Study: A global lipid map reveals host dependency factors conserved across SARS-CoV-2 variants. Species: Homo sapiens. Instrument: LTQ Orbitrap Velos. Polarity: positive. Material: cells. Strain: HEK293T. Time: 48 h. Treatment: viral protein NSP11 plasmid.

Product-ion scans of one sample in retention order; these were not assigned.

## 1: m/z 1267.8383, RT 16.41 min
mz[543.6049] = 898
mz[768.6451] = 373
mz[1061.8130] = 543
mz[1135.8116] = 587
mz[1191.9634] = 965
mz[1193.8928] = 636
mz[1210.7926] = 999
mz[1212.0072] = 479
mz[1231.4158] = 545
mz[1248.9502] = 519

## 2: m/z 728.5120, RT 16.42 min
mz[146.9821] = 873
mz[184.0739] = 999
mz[522.4614] = 118
mz[523.4642] = 334
mz[543.4398] = 101
mz[544.4426] = 227
mz[545.4459] = 799
mz[668.4341] = 140
mz[669.4387] = 809
mz[728.5115] = 716

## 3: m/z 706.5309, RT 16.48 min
mz[184.0741] = 999
mz[185.0777] = 261
mz[186.0784] = 121

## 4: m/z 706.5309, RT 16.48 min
mz[184.0143] = 999
mz[185.0462] = 326
mz[186.0298] = 129

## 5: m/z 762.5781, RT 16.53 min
mz[162.8638] = 42
mz[184.0740] = 999
mz[337.2755] = 89
mz[621.4894] = 163

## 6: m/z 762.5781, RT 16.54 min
mz[184.1173] = 122
mz[577.6825] = 117
mz[621.5645] = 999
mz[703.5046] = 90
mz[704.5328] = 50
mz[732.6630] = 51
mz[744.6403] = 56

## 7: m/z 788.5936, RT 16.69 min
mz[146.9832] = 90
mz[184.0740] = 999
mz[225.0412] = 64
mz[281.9876] = 63
mz[323.9907] = 87
mz[429.9961] = 61
mz[464.9700] = 62
mz[476.3240] = 61
mz[498.2214] = 63
mz[555.1794] = 85

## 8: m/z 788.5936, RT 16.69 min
mz[184.1406] = 236
mz[476.3972] = 161
mz[577.7200] = 137
mz[603.6223] = 796
mz[647.7032] = 402
mz[728.7713] = 273
mz[729.6071] = 474
mz[730.6169] = 999
mz[770.7443] = 330
mz[771.8137] = 186

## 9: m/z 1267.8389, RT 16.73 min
mz[523.8658] = 176
mz[688.6190] = 214
mz[715.5165] = 188
mz[752.6789] = 397
mz[875.7511] = 257
mz[931.7623] = 516
mz[984.5959] = 581
mz[985.5891] = 563
mz[1041.6675] = 999
mz[1097.8367] = 530

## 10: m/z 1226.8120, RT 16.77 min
mz[931.6376] = 63
mz[985.4205] = 72
mz[1041.5033] = 366
mz[1096.9207] = 185
mz[1097.6667] = 710
mz[1152.8855] = 321
mz[1153.6860] = 999

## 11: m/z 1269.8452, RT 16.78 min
mz[932.7903] = 193
mz[986.6869] = 999
mz[987.7694] = 195
mz[1042.8888] = 387
mz[1078.0906] = 195
mz[1080.8467] = 300
mz[1097.0538] = 252
mz[1098.8069] = 472
mz[1154.7345] = 201
mz[1210.9288] = 288

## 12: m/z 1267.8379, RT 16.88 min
mz[654.1793] = 270
mz[726.5977] = 183
mz[881.6859] = 251
mz[929.7308] = 196
mz[931.6107] = 355
mz[1041.9255] = 307
mz[1097.7406] = 999
mz[1151.8584] = 222
mz[1207.8525] = 174
mz[1210.7037] = 243

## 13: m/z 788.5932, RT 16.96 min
mz[184.0630] = 311
mz[602.9792] = 253
mz[603.6228] = 351
mz[647.6139] = 238
mz[706.3672] = 98
mz[728.5916] = 66
mz[729.5984] = 141
mz[730.5773] = 999
mz[770.4037] = 227
mz[771.4825] = 141

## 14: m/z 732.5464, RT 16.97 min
mz[184.0624] = 999
mz[185.0408] = 241
mz[186.0520] = 110

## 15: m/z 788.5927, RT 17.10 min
mz[184.0740] = 999
mz[603.5374] = 111
mz[698.1989] = 40

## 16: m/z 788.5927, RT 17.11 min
mz[184.0714] = 137
mz[210.9492] = 54
mz[603.5841] = 999
mz[647.5974] = 477
mz[730.5661] = 572
mz[732.6555] = 65
mz[771.7150] = 87
mz[788.5847] = 109

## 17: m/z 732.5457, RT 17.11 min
mz[184.0232] = 999
mz[184.9965] = 273
mz[186.0648] = 127

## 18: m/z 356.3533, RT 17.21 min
mz[88.1142] = 671
mz[106.1042] = 999
mz[193.1517] = 227
mz[227.2199] = 725
mz[239.9375] = 246
mz[245.2637] = 638
mz[298.1963] = 381

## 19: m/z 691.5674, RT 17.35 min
mz[184.0690] = 999
mz[185.0697] = 288
mz[186.0701] = 150
mz[673.7280] = 146

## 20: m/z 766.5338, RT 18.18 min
mz[146.9823] = 999
mz[184.0740] = 790
mz[339.2903] = 51
mz[340.2937] = 84
mz[341.2978] = 52
mz[561.4897] = 391
mz[583.4719] = 733
mz[625.5123] = 156
mz[707.4644] = 200
mz[766.5452] = 64

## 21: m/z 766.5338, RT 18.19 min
mz[184.0099] = 48
mz[583.4952] = 204
mz[623.5629] = 80
mz[624.5578] = 191
mz[625.5450] = 846
mz[707.4539] = 999

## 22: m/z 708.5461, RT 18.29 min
mz[184.0743] = 999
mz[185.0779] = 267
mz[186.0787] = 107

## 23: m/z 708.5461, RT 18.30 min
mz[184.0531] = 999
mz[185.0509] = 281
mz[186.0326] = 130

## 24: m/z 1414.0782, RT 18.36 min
mz[706.5145] = 669
mz[707.5436] = 999
mz[708.5463] = 575
mz[720.5952] = 70
mz[721.6440] = 138
mz[722.6338] = 76
mz[889.6440] = 52
mz[890.5972] = 74

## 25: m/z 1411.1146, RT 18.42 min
mz[703.5918] = 431
mz[704.6610] = 625
mz[705.7326] = 413
mz[706.6481] = 385
mz[707.6156] = 689
mz[708.6735] = 445
mz[889.0903] = 114
mz[889.8248] = 517
mz[890.6978] = 999
mz[891.7583] = 776

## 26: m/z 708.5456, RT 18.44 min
mz[184.0739] = 999
mz[185.0775] = 283
mz[186.0783] = 121

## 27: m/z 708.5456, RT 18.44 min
mz[184.0251] = 999
mz[185.0573] = 321
mz[186.0546] = 133

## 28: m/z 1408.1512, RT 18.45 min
mz[685.7133] = 44
mz[687.6404] = 56
mz[702.6354] = 42
mz[703.6832] = 595
mz[704.6511] = 999
mz[705.6020] = 553
mz[717.4686] = 55
mz[886.5950] = 286
mz[887.6456] = 844
mz[888.7383] = 531

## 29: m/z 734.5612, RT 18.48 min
mz[184.0495] = 999
mz[185.0552] = 273
mz[186.1339] = 106

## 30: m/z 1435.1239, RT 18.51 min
mz[703.5824] = 555
mz[732.5706] = 904
mz[746.5861] = 90
mz[914.4060] = 50
mz[915.6049] = 999

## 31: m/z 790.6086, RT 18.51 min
mz[183.9788] = 318
mz[262.1926] = 194
mz[591.5947] = 93
mz[605.6373] = 392
mz[610.6382] = 256
mz[612.6123] = 75
mz[628.5363] = 111
mz[649.5058] = 999
mz[731.5900] = 67
mz[732.6093] = 379

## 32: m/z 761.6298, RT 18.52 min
mz[183.9832] = 999
mz[523.4393] = 341
mz[576.6318] = 513
mz[610.1436] = 307
mz[620.7017] = 481
mz[621.5644] = 325
mz[701.6606] = 285
mz[702.6511] = 650
mz[743.6518] = 580
mz[761.6411] = 319

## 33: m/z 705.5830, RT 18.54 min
mz[184.0740] = 999
mz[185.0776] = 266
mz[186.0785] = 121

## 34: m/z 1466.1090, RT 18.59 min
mz[732.6436] = 611
mz[733.6383] = 999
mz[734.6201] = 579
mz[746.6907] = 85
mz[747.6569] = 151
mz[748.6409] = 70
mz[916.6798] = 47
mz[1407.1798] = 50

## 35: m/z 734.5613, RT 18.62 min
mz[184.0372] = 999
mz[185.0342] = 290
mz[186.0804] = 111

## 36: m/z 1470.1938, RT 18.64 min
mz[732.5928] = 854
mz[737.8412] = 66
mz[738.7174] = 580
mz[746.6093] = 90
mz[915.5475] = 999

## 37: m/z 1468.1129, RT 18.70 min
mz[125.0002] = 44
mz[184.0739] = 999
mz[185.0776] = 225
mz[186.0785] = 119

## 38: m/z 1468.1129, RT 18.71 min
mz[732.5709] = 346
mz[733.6385] = 823
mz[734.6350] = 999
mz[735.6220] = 769
mz[736.6714] = 214
mz[747.6080] = 146
mz[748.7050] = 113
mz[749.6926] = 129
mz[918.7051] = 60
mz[1409.2180] = 101

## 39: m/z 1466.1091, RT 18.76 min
mz[732.0200] = 82
mz[732.7032] = 605
mz[733.6617] = 999
mz[734.6462] = 565
mz[746.5444] = 79
mz[747.6492] = 151
mz[748.6565] = 111
mz[916.7639] = 56
mz[1407.1277] = 68

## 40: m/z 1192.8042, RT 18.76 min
mz[897.6837] = 315
mz[989.6650] = 435
mz[1007.4404] = 867
mz[1045.7556] = 614
mz[1062.9983] = 779
mz[1063.6777] = 717
mz[1101.8033] = 627
mz[1118.2841] = 262
mz[1118.9352] = 471
mz[1119.6272] = 999

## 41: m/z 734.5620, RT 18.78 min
mz[184.0713] = 999
mz[185.0807] = 284
mz[186.1053] = 117
mz[482.4263] = 42

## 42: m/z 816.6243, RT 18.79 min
mz[630.6962] = 40
mz[631.6709] = 100
mz[675.5851] = 139
mz[758.6188] = 999

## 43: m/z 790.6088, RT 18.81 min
mz[184.0842] = 90
mz[605.6757] = 119
mz[649.5663] = 999
mz[731.7053] = 44
mz[732.6041] = 203

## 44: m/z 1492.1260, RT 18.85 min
mz[732.6714] = 620
mz[733.6296] = 818
mz[734.6167] = 391
mz[747.6240] = 169
mz[758.6758] = 531
mz[759.6257] = 999
mz[760.6560] = 520
mz[773.6953] = 151
mz[774.7476] = 80
mz[916.6270] = 83

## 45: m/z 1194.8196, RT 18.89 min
mz[563.2898] = 188
mz[619.3699] = 272
mz[675.4195] = 460
mz[728.4082] = 280
mz[729.3516] = 533
mz[731.4900] = 614
mz[784.5298] = 619
mz[785.4213] = 476
mz[840.9821] = 999
mz[896.9500] = 483

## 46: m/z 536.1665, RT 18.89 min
mz[149.0454] = 398
mz[167.0560] = 235
mz[221.0851] = 82
mz[223.0644] = 88
mz[239.0958] = 78
mz[281.0520] = 336
mz[299.0627] = 999
mz[344.9775] = 238
mz[359.0296] = 163
mz[415.0381] = 341

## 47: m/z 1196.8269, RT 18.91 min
mz[219.1751] = 634
mz[563.2294] = 708
mz[564.2328] = 999
mz[565.2355] = 498
mz[620.2958] = 600
mz[621.2980] = 328
mz[676.3589] = 670
mz[677.3613] = 413
mz[732.4214] = 775
mz[733.4247] = 560

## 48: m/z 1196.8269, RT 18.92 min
mz[676.4158] = 490
mz[729.4100] = 564
mz[730.3181] = 675
mz[731.3812] = 601
mz[732.4792] = 639
mz[785.2423] = 784
mz[786.2423] = 999
mz[841.5269] = 892
mz[842.4069] = 679
mz[897.6920] = 463

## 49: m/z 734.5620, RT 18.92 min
mz[184.0847] = 999
mz[185.0701] = 270
mz[186.1334] = 130
mz[482.3730] = 48

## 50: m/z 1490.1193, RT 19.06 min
mz[732.5285] = 999
mz[746.5384] = 134
mz[758.5298] = 983
mz[772.6077] = 145
mz[915.7567] = 55
mz[941.5936] = 53
mz[1431.0814] = 52

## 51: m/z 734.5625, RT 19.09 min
mz[184.0442] = 999
mz[185.0537] = 255
mz[186.0284] = 116

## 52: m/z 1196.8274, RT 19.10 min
mz[729.3216] = 508
mz[730.3131] = 551
mz[731.3591] = 555
mz[732.4505] = 622
mz[785.2910] = 719
mz[786.3015] = 886
mz[787.2515] = 517
mz[842.3024] = 999
mz[843.2910] = 454
mz[898.4764] = 436

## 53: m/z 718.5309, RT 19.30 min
mz[575.5804] = 104
mz[576.7491] = 187
mz[577.6066] = 999

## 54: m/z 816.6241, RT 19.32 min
mz[184.0809] = 265
mz[550.5204] = 57
mz[631.6335] = 999
mz[675.6235] = 255
mz[756.6545] = 65
mz[758.6332] = 137

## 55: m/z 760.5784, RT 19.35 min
mz[184.0741] = 999
mz[185.0776] = 213
mz[186.0785] = 73

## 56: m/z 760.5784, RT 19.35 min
mz[184.0430] = 999
mz[185.0458] = 217
mz[186.1153] = 65
mz[478.2570] = 87
mz[506.3080] = 58
mz[701.5581] = 46

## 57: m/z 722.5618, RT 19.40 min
mz[184.0739] = 999
mz[185.0775] = 263
mz[186.0782] = 108
mz[722.5585] = 71

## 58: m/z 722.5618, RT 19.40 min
mz[184.0047] = 999
mz[185.0101] = 281
mz[186.0052] = 119
mz[598.5007] = 111
mz[705.4058] = 50

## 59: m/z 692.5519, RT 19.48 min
mz[184.0739] = 999
mz[185.0775] = 223
mz[186.0782] = 98

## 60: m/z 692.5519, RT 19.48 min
mz[184.0668] = 999
mz[185.0630] = 310
mz[186.0623] = 109
mz[451.3794] = 48

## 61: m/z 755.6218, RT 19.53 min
mz[184.0739] = 999
mz[185.0775] = 229
mz[186.0782] = 100

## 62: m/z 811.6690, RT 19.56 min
mz[184.0259] = 343
mz[185.0965] = 89
mz[186.0555] = 53
mz[506.3304] = 52
mz[528.3752] = 55
mz[529.2713] = 77
mz[714.6508] = 86
mz[752.6210] = 74
mz[753.7315] = 999
mz[794.4732] = 42

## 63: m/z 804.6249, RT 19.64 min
mz[184.1197] = 54
mz[605.5731] = 558
mz[619.6393] = 506
mz[631.6630] = 44
mz[663.5181] = 444
mz[745.7461] = 151
mz[746.5780] = 999
mz[761.4870] = 53

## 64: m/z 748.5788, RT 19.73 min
mz[184.0139] = 676
mz[185.0254] = 202
mz[186.0380] = 73
mz[266.2880] = 56
mz[364.2577] = 999
mz[385.2588] = 424
mz[730.5189] = 189

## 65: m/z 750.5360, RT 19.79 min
mz[364.2897] = 730
mz[365.2956] = 999
mz[366.2752] = 500
mz[385.3134] = 246
mz[386.2906] = 454
mz[387.2863] = 360
mz[609.6159] = 47
mz[732.5327] = 330

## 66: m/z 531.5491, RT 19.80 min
mz[259.3136] = 134
mz[271.3141] = 999
mz[289.3235] = 183
mz[488.2484] = 43

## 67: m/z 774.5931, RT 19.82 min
mz[184.0582] = 999
mz[185.0327] = 235
mz[186.0437] = 66
mz[385.2615] = 63
mz[390.2585] = 133

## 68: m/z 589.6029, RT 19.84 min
mz[233.2498] = 142
mz[281.2226] = 42
mz[389.1962] = 58
mz[393.3645] = 84
mz[513.5686] = 310
mz[531.5656] = 999
mz[541.4423] = 108
mz[572.3643] = 47

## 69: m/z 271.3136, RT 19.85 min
mz[82.0907] = 999
mz[85.0568] = 67
mz[89.1034] = 111
mz[121.1607] = 140
mz[135.0703] = 164
mz[149.0058] = 199
mz[155.1961] = 209
mz[171.1535] = 75
mz[209.1662] = 153
mz[254.2463] = 458

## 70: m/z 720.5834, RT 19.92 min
mz[184.0739] = 999
mz[185.0775] = 250
mz[186.0783] = 107

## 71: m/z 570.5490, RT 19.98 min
mz[121.1407] = 58
mz[123.1317] = 52
mz[135.0952] = 100
mz[137.0832] = 50
mz[149.1916] = 61
mz[225.1693] = 483
mz[254.2839] = 231
mz[272.2866] = 999
mz[328.3486] = 143
mz[496.5602] = 127

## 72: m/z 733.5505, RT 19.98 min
mz[120.9666] = 481
mz[145.9984] = 49
mz[164.0090] = 999
mz[184.0741] = 181
mz[448.2833] = 71
mz[570.5497] = 757
mz[592.5317] = 792
mz[690.5088] = 224
mz[733.5513] = 65

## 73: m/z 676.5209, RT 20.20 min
mz[124.9386] = 51
mz[266.2871] = 75
mz[267.2889] = 62
mz[311.2594] = 655
mz[312.2629] = 999
mz[313.2656] = 664
mz[364.2639] = 71
mz[365.2651] = 102
mz[366.2681] = 93
mz[535.5129] = 123

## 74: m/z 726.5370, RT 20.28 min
mz[361.3181] = 218
mz[362.3606] = 376
mz[363.3604] = 317
mz[364.3309] = 694
mz[365.3295] = 999
mz[366.3214] = 556
mz[585.5995] = 82
mz[667.5982] = 77
mz[683.5706] = 131
mz[708.6342] = 476

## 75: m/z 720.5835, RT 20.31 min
mz[184.0742] = 999
mz[185.0778] = 253
mz[186.0786] = 110

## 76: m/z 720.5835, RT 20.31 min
mz[184.0507] = 999
mz[185.0744] = 288
mz[186.0619] = 106

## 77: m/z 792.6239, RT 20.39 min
mz[184.0262] = 236
mz[606.6964] = 55
mz[607.5707] = 290
mz[651.5704] = 999
mz[733.5755] = 213
mz[734.5924] = 661
mz[774.8339] = 99

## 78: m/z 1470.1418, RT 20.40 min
mz[734.6167] = 669
mz[735.6317] = 999
mz[736.6105] = 582
mz[748.6636] = 79
mz[749.6438] = 155
mz[750.6331] = 116
mz[918.7063] = 72
mz[919.7256] = 45
mz[1411.1440] = 79

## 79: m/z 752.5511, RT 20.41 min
mz[364.2716] = 922
mz[365.2869] = 999
mz[366.2978] = 459
mz[387.3057] = 315
mz[388.3087] = 589
mz[389.3264] = 442
mz[390.2929] = 280
mz[391.2779] = 469
mz[392.2987] = 274
mz[734.6155] = 641

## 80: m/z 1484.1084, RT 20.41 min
mz[478.3436] = 331
mz[694.9272] = 209
mz[704.7526] = 261
mz[736.8866] = 538
mz[745.7653] = 431
mz[748.8896] = 999
mz[749.5571] = 539
mz[756.8555] = 559
mz[1064.9756] = 437
mz[1117.4084] = 671

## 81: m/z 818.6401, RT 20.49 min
mz[184.0420] = 999
mz[578.4527] = 174
mz[633.6575] = 55
mz[677.6122] = 236
mz[760.0112] = 105
mz[760.6647] = 738

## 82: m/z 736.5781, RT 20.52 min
mz[184.0740] = 999
mz[185.0776] = 251
mz[186.0784] = 104

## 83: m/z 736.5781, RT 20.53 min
mz[184.0613] = 999
mz[185.0748] = 301
mz[186.0952] = 136

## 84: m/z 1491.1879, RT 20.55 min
mz[730.8556] = 98
mz[731.6941] = 472
mz[760.6432] = 801
mz[774.7300] = 99
mz[943.6322] = 999

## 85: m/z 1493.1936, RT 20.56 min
mz[731.7042] = 348
mz[732.6407] = 680
mz[733.6064] = 308
mz[760.5649] = 526
mz[761.6102] = 808
mz[762.5884] = 447
mz[775.6932] = 97
mz[943.7395] = 505
mz[944.7220] = 999
mz[945.6604] = 809

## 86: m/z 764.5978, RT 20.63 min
mz[184.0741] = 999
mz[185.0777] = 460
mz[186.0785] = 496
mz[187.0821] = 115

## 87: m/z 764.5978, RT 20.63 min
mz[184.0230] = 999
mz[185.0150] = 520
mz[186.0416] = 433
mz[187.1210] = 90

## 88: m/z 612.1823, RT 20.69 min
mz[149.0455] = 296
mz[221.0852] = 313
mz[239.0959] = 329
mz[285.0108] = 424
mz[287.0084] = 339
mz[299.0630] = 298
mz[301.0602] = 258
mz[355.0713] = 641
mz[356.0719] = 480
mz[357.0692] = 999

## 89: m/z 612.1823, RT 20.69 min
mz[221.0802] = 49
mz[281.1073] = 50
mz[283.1402] = 41
mz[355.0743] = 519
mz[356.1095] = 366
mz[357.0711] = 999
mz[579.1931] = 61

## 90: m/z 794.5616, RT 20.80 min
mz[184.0283] = 207
mz[651.5594] = 68
mz[652.5969] = 290
mz[653.5672] = 999

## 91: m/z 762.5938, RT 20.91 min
mz[184.0337] = 999
mz[185.0301] = 252
mz[186.0542] = 65
mz[718.5393] = 46
mz[719.5900] = 56

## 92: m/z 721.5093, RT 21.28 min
mz[184.0254] = 999
mz[185.0188] = 104
mz[580.6520] = 118

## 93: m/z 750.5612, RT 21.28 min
mz[184.0741] = 999
mz[185.0777] = 215
mz[186.0784] = 77

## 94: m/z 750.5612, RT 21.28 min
mz[184.0709] = 999
mz[185.0445] = 177
mz[186.1310] = 42
mz[364.2530] = 50
mz[392.4248] = 112
mz[625.6725] = 147
mz[626.5593] = 200
mz[663.4619] = 150
mz[706.4354] = 200
mz[707.5248] = 171

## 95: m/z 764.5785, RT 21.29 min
mz[361.3048] = 47
mz[378.3298] = 999
mz[387.3264] = 508
mz[404.3485] = 158
mz[746.6289] = 147

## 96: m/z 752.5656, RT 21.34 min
mz[363.3411] = 326
mz[364.3455] = 420
mz[389.4344] = 231
mz[390.3467] = 999
mz[611.5882] = 445
mz[734.7111] = 225

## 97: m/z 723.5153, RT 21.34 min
mz[120.9664] = 277
mz[146.9826] = 709
mz[184.0741] = 579
mz[185.0779] = 286
mz[186.0779] = 313
mz[577.5242] = 267
mz[599.5049] = 494
mz[603.5359] = 826
mz[608.3969] = 104
mz[625.5193] = 999

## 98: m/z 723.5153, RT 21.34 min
mz[184.0140] = 93
mz[185.0992] = 79
mz[577.6750] = 44
mz[599.6434] = 587
mz[603.6763] = 137
mz[625.6147] = 999
mz[663.6273] = 68
mz[664.5362] = 344
mz[706.6158] = 181

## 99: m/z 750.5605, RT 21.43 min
mz[184.0739] = 999
mz[185.0775] = 233
mz[186.0787] = 126

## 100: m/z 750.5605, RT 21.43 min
mz[184.0639] = 999
mz[185.2006] = 347
mz[186.1041] = 145
mz[359.3552] = 134
mz[364.3451] = 135
mz[390.3394] = 183
mz[392.4158] = 281
mz[626.5688] = 410
mz[663.6854] = 212
mz[707.5380] = 595

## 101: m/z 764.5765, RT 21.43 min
mz[102.1280] = 499
mz[119.0859] = 42
mz[146.9823] = 44
mz[184.0738] = 999
mz[185.0775] = 154
mz[186.0792] = 78
mz[280.3004] = 45
mz[359.2579] = 71
mz[378.2773] = 60
mz[387.2909] = 433

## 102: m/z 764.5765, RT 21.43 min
mz[184.1052] = 268
mz[185.1013] = 79
mz[359.2675] = 100
mz[378.2688] = 999
mz[387.2907] = 488
mz[404.3659] = 162
mz[406.4236] = 388
mz[623.4359] = 101
mz[640.5853] = 125
mz[746.7324] = 177

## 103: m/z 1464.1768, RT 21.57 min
mz[719.9742] = 89
mz[720.6144] = 999
mz[734.5604] = 113
mz[743.9565] = 67
mz[744.6193] = 664
mz[758.5654] = 122
mz[903.7330] = 41
mz[927.6143] = 100
mz[1405.1995] = 43

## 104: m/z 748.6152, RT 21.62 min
mz[184.0159] = 957
mz[185.0255] = 246
mz[186.1219] = 74
mz[386.2676] = 69
mz[483.3191] = 41
mz[607.6369] = 165
mz[625.5917] = 57
mz[705.4969] = 999

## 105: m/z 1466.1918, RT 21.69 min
mz[720.5831] = 904
mz[734.6082] = 151
mz[746.6013] = 999
mz[760.6700] = 156
mz[903.7842] = 67
mz[929.7506] = 65
mz[1407.2759] = 41

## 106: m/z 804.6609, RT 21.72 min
mz[120.9665] = 266
mz[146.9826] = 185
mz[164.0089] = 385
mz[184.0742] = 999
mz[185.0781] = 225
mz[186.0785] = 240
mz[386.2791] = 147
mz[641.5541] = 174
mz[663.5341] = 614
mz[745.5211] = 135

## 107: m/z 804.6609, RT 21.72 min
mz[390.3532] = 122
mz[418.3918] = 131
mz[419.2769] = 137
mz[420.3798] = 130
mz[605.6200] = 170
mz[619.6245] = 385
mz[663.5771] = 999
mz[745.5530] = 709
mz[746.6530] = 304
mz[761.4843] = 946

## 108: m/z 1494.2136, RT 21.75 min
mz[746.6360] = 599
mz[747.6033] = 999
mz[748.6039] = 502
mz[760.6084] = 120
mz[761.6072] = 162
mz[762.6649] = 89
mz[929.7593] = 47
mz[930.6696] = 90
mz[931.6708] = 71
mz[1435.2975] = 59

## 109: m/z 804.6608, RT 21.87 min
mz[390.3174] = 999
mz[415.3480] = 525
mz[523.3693] = 46
mz[663.6032] = 69
mz[786.6031] = 134

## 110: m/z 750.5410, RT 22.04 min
mz[120.9665] = 302
mz[145.9983] = 86
mz[164.0089] = 782
mz[305.2850] = 102
mz[412.2603] = 57
mz[441.2391] = 171
mz[587.5419] = 303
mz[609.5239] = 273
mz[707.5013] = 999
mz[750.5429] = 294

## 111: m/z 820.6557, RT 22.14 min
mz[184.0808] = 250
mz[635.7911] = 91
mz[679.6961] = 196
mz[760.7188] = 103
mz[761.6573] = 424
mz[762.6961] = 999

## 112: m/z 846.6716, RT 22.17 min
mz[184.0287] = 332
mz[578.3770] = 64
mz[661.6504] = 360
mz[705.7342] = 53
mz[787.8730] = 65
mz[788.6862] = 999

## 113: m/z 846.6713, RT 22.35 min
mz[661.6141] = 999
mz[705.5751] = 442
mz[786.6029] = 105
mz[787.6885] = 86
mz[788.6354] = 411

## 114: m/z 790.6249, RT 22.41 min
mz[184.0740] = 999
mz[185.0776] = 193
mz[186.0784] = 51

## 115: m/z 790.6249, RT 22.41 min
mz[184.0525] = 999
mz[185.0459] = 223
mz[186.0925] = 50
mz[506.2943] = 135
mz[746.5428] = 66
mz[747.5892] = 83

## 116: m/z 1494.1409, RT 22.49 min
mz[606.4537] = 852
mz[746.8057] = 999
mz[747.6913] = 42
mz[748.7277] = 197
mz[760.4393] = 204
mz[842.5103] = 206
mz[1494.1577] = 309

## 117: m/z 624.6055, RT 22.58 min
mz[283.2334] = 575
mz[295.1151] = 143
mz[311.3610] = 221
mz[357.3520] = 359
mz[444.7385] = 219
mz[503.5686] = 130
mz[548.7338] = 999
mz[566.5080] = 942
mz[606.4496] = 485
mz[607.6815] = 210

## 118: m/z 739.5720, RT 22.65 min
mz[264.2810] = 418
mz[265.2836] = 101
mz[400.2775] = 96
mz[558.5942] = 515
mz[559.6304] = 318
mz[560.6559] = 86
mz[576.6629] = 181
mz[577.6392] = 141
mz[695.5432] = 999
mz[696.5511] = 706
